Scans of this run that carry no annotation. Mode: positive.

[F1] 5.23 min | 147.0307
peak_mz    Height
---------------------
64.928     3
97.008     6
119.086    2
122.019    9
123.022    3
123.964    63
124.015    100
142.026    17
147.031    9

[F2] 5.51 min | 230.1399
peak_mz    Height
---------------------
80.085     4
84.960     15
95.084     3
131.912    3
148.087    5
160.924    4
192.912    14
206.930    3
210.922    6
224.939    6
230.140    100

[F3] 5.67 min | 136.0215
peak_mz    Height
---------------------
55.018     2
67.886     2
70.942     3
79.054     4
84.060     2
91.054     3
93.070     4
107.049    3
107.086    4
111.969    2
136.022    100

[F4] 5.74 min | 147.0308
peak_mz    Height
---------------------
64.928     10
92.018     3
97.008     4
105.954    3
122.019    7
123.964    76
124.015    100
142.025    17

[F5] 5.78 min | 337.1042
peak_mz    Height
---------------------
80.948     11
103.044    8
111.046    6
248.872    7
337.104    100

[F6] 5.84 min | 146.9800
peak_mz    Height
---------------------
64.928     12
91.054     2
97.008     4
102.989    2
105.954    4
122.019    10
123.023    4
123.964    98
124.015    100
142.026    19
146.980    3

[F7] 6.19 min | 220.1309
peak_mz    Height
---------------------
50.924     5
84.960     9
90.977     52
102.971    8
113.964    9
134.013    7
138.959    8
140.020    6
156.969    100
220.131    90

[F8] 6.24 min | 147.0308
peak_mz    Height
---------------------
64.928     16
83.013     3
88.952     2
94.047     2
97.008     3
105.954    4
119.085    3
122.019    9
123.964    100
124.015    96
142.026    13
147.031    3

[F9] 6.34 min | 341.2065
peak_mz    Height
---------------------
62.982     11
80.948     5
184.929    6
213.199    5
246.896    5
323.197    21
341.207    100

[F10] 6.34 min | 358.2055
peak_mz    Height
---------------------
56.965     2
64.958     2
119.992    3
189.015    3
291.765    3
317.178    46
335.189    100
336.192    7
353.201    23
358.207    3

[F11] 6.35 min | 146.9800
peak_mz    Height
---------------------
64.928     16
91.054     2
97.008     2
105.954    9
119.086    3
122.019    7
123.964    100
124.015    93
142.026    15
146.980    2

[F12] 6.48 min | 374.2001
peak_mz    Height
---------------------
56.965     3
67.054     4
87.985     2
183.828    2
195.227    3
225.134    2
333.173    63
334.175    4
351.184    100
352.186    10
369.195    17

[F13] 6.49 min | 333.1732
peak_mz    Height
---------------------
119.108    10
159.816    11
181.813    11
269.106    37
287.154    12
333.173    100

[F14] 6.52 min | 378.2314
peak_mz    Height
---------------------
319.194    50
320.199    4
336.172    3
337.165    5
337.205    100
338.209    7
355.215    14

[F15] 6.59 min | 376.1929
peak_mz    Height
---------------------
144.002    4
318.300    4
333.152    18
334.175    16
335.166    100
336.169    7
341.241    3
352.188    7
353.177    45
354.178    4

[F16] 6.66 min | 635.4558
peak_mz    Height
---------------------
85.024     4
88.080     3
96.080     4
319.193    46
337.205    100
338.208    8
355.217    14
443.188    5
543.475    4
566.685    5

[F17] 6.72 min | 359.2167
peak_mz    Height
---------------------
62.982     29
116.992    2
173.055    4
231.097    12
243.097    100
244.100    2
319.194    7
337.203    16
341.205    15

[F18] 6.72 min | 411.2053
peak_mz    Height
---------------------
143.886    5
225.078    6
243.090    100
261.100    62
343.223    6
411.206    29

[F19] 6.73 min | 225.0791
peak_mz    Height
---------------------
56.965     19
71.086     17
105.034    17
120.055    16
133.008    17
156.975    16
213.080    100

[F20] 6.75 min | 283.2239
peak_mz    Height
---------------------
57.073     5
60.911     4
69.070     6
83.086     8
123.842    6
219.052    10
227.083    13
237.063    9
283.223    100

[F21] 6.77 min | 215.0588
peak_mz    Height
---------------------
53.926     5
74.097     30
83.927     7
84.960     11
113.152    7
132.165    7
133.927    9
141.001    9
149.941    13
150.942    10
150.966    9
151.938    48
157.026    45
169.949    9
176.939    9
194.951    9
215.059    100

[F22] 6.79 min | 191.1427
peak_mz    Height
---------------------
56.021     6
57.070     8
58.910     5
100.040    6
105.963    14
124.167    6
149.023    16
150.027    28
191.143    100

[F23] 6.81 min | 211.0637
peak_mz    Height
---------------------
56.965     25
68.088     17
80.948     20
128.951    29
146.101    19
146.961    45
169.123    100
199.064    81
201.080    28
211.064    33

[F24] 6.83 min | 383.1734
peak_mz    Height
---------------------
77.107     3
99.996     4
129.130    5
229.075    100
247.085    57
341.207    5
383.174    22

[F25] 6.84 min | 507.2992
peak_mz    Height
---------------------
50.912     3
63.999     3
211.063    6
229.075    76
247.085    48
335.189    51
353.200    100
354.205    5
360.767    4
371.211    21
409.220    3
507.299    15

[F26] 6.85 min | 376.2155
peak_mz    Height
---------------------
213.081    2
215.059    2
335.190    43
336.192    3
353.200    100
354.203    8
371.211    26
372.216    2

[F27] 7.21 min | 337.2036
peak_mz    Height
---------------------
56.924     4
56.965     22
86.045     5
145.048    6
173.049    5
206.944    5
213.080    54
229.074    20
231.090    33
319.195    6
337.204    100

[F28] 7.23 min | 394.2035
peak_mz    Height
---------------------
70.958     4
72.937     9
90.948     3
158.975    2
223.075    2
229.052    25
245.047    26
311.975    2
323.165    3
333.151    4
335.166    18
341.176    3
349.147    4
351.161    19
353.177    39
354.179    3
369.172    12
370.190    3
371.188    100
372.192    11
394.204    4

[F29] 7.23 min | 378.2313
peak_mz    Height
---------------------
56.965     3
213.080    18
229.074    7
231.091    21
247.085    3
319.195    5
325.204    3
337.165    3
337.204    49
338.208    6
355.216    100
356.217    9
373.226    15

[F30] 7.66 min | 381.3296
peak_mz    Height
---------------------
129.048    17
145.043    17
152.126    4
363.319    8
381.329    100

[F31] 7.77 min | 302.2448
peak_mz    Height
---------------------
55.993     5
57.977     5
84.960     11
256.882    27
302.244    100

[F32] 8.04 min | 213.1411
peak_mz    Height
---------------------
88.076     8
90.903     8
121.957    2
129.048    3
131.930    29
145.043    7
148.943    8
148.969    7
149.940    100
166.954    3
167.951    8
172.956    8
213.142    22

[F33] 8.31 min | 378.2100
peak_mz    Height
---------------------
72.937     7
90.948     6
255.068    4
333.151    12
335.167    48
336.174    5
337.182    70
338.187    7
353.176    10
354.195    4
355.193    100
356.196    9
378.208    3

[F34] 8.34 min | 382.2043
peak_mz    Height
---------------------
132.996    23
144.995    7
169.031    7
172.991    24
173.027    8
176.985    42
183.048    18
187.006    42
187.043    7
189.006    18
191.001    100
201.021    32
203.021    15
205.017    47
211.079    14
219.033    16
225.095    6
229.053    7
243.069    7
339.165    15
341.179    43
359.190    23

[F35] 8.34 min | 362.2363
peak_mz    Height
---------------------
241.155    2
321.210    36
322.214    4
339.221    100
340.224    12
357.231    5

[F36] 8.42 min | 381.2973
peak_mz    Height
---------------------
82.889     6
113.927    5
145.043    7
174.991    7
176.984    7
185.010    7
187.006    13
189.005    44
191.001    12
199.026    9
203.021    8
204.025    8
205.016    13
211.079    7
340.186    27
341.179    14
381.295    100

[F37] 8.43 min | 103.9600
peak_mz    Height
---------------------
58.066     14
62.929     100

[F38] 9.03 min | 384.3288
peak_mz    Height
---------------------
80.948     11
92.053     10
129.916    5
134.093    6
250.800    6
298.194    7
384.329    100

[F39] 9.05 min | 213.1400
peak_mz    Height
---------------------
83.086     3
88.076     9
90.903     7
129.048    4
131.930    23
145.043    11
148.944    2
149.940    100
167.951    9
195.131    6
213.142    35

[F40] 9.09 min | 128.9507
peak_mz    Height
---------------------
55.055     5
55.935     5
59.931     16
71.925     2
72.937     4
77.001     4
84.939     3
85.007     13
86.007     100
87.092     4
88.076     11
95.012     24
104.952    5
111.968    31
118.968    11
128.951    4

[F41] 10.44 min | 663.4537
peak_mz    Height
---------------------
57.070     11
64.918     6
85.991     5
174.788    6
179.940    6
273.021    6
327.079    21
383.141    52
425.436    8
439.204    74
489.735    6
495.267    100
551.328    48
588.910    6
590.277    6
607.392    12
633.188    7

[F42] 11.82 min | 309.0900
peak_mz    Height
---------------------
67.986     2
69.046     3
90.977     23
104.004    2
186.993    3
227.036    14
228.020    12
229.015    9
245.049    3
268.062    100
269.063    3
309.089    11

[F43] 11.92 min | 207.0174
peak_mz    Height
---------------------
113.964    4
115.964    100
116.972    6
131.974    3
133.975    48
156.991    4
165.991    7
184.002    16

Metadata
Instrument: Q Exactive
Run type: standard
Material: oleic acid
Method: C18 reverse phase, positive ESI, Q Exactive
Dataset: ONR Primary Bile acids
MassIVE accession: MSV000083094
